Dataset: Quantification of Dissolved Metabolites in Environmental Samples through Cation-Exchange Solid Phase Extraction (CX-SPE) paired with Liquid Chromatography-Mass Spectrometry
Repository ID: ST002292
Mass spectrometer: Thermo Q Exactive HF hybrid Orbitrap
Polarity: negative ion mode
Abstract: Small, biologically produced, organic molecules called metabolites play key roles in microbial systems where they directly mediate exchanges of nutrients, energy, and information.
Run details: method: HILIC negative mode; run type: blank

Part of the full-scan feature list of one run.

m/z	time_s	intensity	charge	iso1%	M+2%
97.040	398	4.0e5	-	-	-
196.063	398	3.9e5	-	-	-
173.046	398	3.9e5	-	-	-
162.078	398	3.9e5	-	-	-
243.100	398	3.9e5	-	-	-
238.109	398	3.9e5	-	-	-
237.090	398	3.9e5	-	-	-
214.109	398	3.8e5	-	-	-
188.094	398	3.7e5	-	-	-
203.093	398	3.7e5	-	-	-
204.089	398	3.7e5	-	-	-
176.082	398	3.7e5	-	-	-
227.105	398	3.7e5	-	-	-
96.056	398	3.6e5	-	-	-
201.089	398	3.3e5	-	-	-
192.089	398	3.3e5	-	-	-
151.062	398	3.3e5	-	-	-
199.073	398	3.3e5	-	-	-
96.959	401	4.4e5	-	-	-
61.987	407	2.8e6	-	-	-
61.001	409	4.2e5	-	-	-
91.029	415	1.0e6	-	-	-
65.013	415	8.5e5	-	-	-
139.006	417	5.7e5	-	-	-
61.996	420	3.5e5	-	-	-
82.029	428	3.9e5	-	-	-
96.976	432	7.9e5	-	-	-
65.013	437	5.5e5	-	-	-
100.985	438	3.5e5	-	-	-
172.991	452	2.0e6	1	7	5
61.996	452	3.3e5	-	-	-
61.987	460	2.9e6	-	-	-
75.008	460	6.3e5	-	-	-
61.987	472	2.4e6	-	-	-
80.916	487	3.9e6	-	-	-
78.918	487	3.2e6	-	-	-
254.882	488	4.2e5	-	-	-
142.916	488	3.9e5	-	-	-
140.918	488	3.8e5	-	-	-
252.884	488	3.3e5	-	-	-
61.987	497	2.3e6	-	-	-
65.013	498	8.3e5	-	-	-
92.024	498	7.0e5	-	-	-
121.051	498	5.3e5	-	-	-
163.062	498	3.9e5	-	-	-
118.040	502	3.7e5	-	-	-
61.987	505	2.3e6	-	-	-
170.996	509	5.5e5	-	-	-
167.997	513	5.7e5	-	-	-
165.981	513	4.0e5	-	-	-
109.040	518	1.4e6	1	6	-
145.051	518	6.1e5	-	-	-
121.051	518	4.6e5	-	-	-
136.051	518	4.1e5	-	-	-
133.051	518	3.8e5	-	-	-
137.986	522	4.2e6	1	2	4
61.987	525	2.1e6	-	-	-
208.934	542	1.1e6	-	-	-
286.912	542	5.2e5	-	-	-
246.057	542	5.1e5	1	9	38
210.931	542	4.5e5	-	-	-
88.003	548	3.9e5	-	-	-
80.964	553	8.8e5	-	-	-
91.029	561	6.9e5	-	-	-
248.973	582	7.5e7	1	2	-
166.054	582	3.3e7	1	5	4
106.040	582	1.9e7	1	5	4
61.987	582	1.7e7	-	-	-
132.056	582	9.6e6	1	7	-
121.051	582	8.1e6	-	-	-
145.051	582	7.0e6	1	7	3
109.040	582	6.3e6	1	6	-
82.040	582	5.3e6	-	-	-
171.067	582	3.7e6	1	9	-
66.009	582	3.6e6	-	-	-
157.051	582	3.4e6	-	-	-
133.051	582	3.3e6	-	-	-
118.040	582	3.2e6	-	-	-
83.024	582	3.1e6	-	-	-
91.029	582	3.1e6	1	4	-
148.051	582	3.1e6	1	8	-
159.067	582	2.9e6	1	7	-
120.056	582	2.9e6	1	7	-
90.009	582	2.7e6	-	-	-
163.062	582	2.6e6	-	-	-
147.067	582	2.5e6	-	-	-
136.051	582	2.4e6	-	-	-
130.040	582	2.4e6	-	-	-
173.083	582	2.3e6	-	-	-
200.094	582	2.3e6	-	-	-
175.062	582	2.0e6	-	-	-
135.067	582	1.9e6	-	-	-
186.078	582	1.7e6	-	-	-
162.067	582	1.6e6	-	-	-
150.067	582	1.6e6	-	-	-
179.057	582	1.6e6	-	-	-
160.062	582	1.6e6	-	-	-
108.019	582	1.6e6	-	-	-
202.073	582	1.5e6	-	-	-
146.072	582	1.5e6	-	-	-
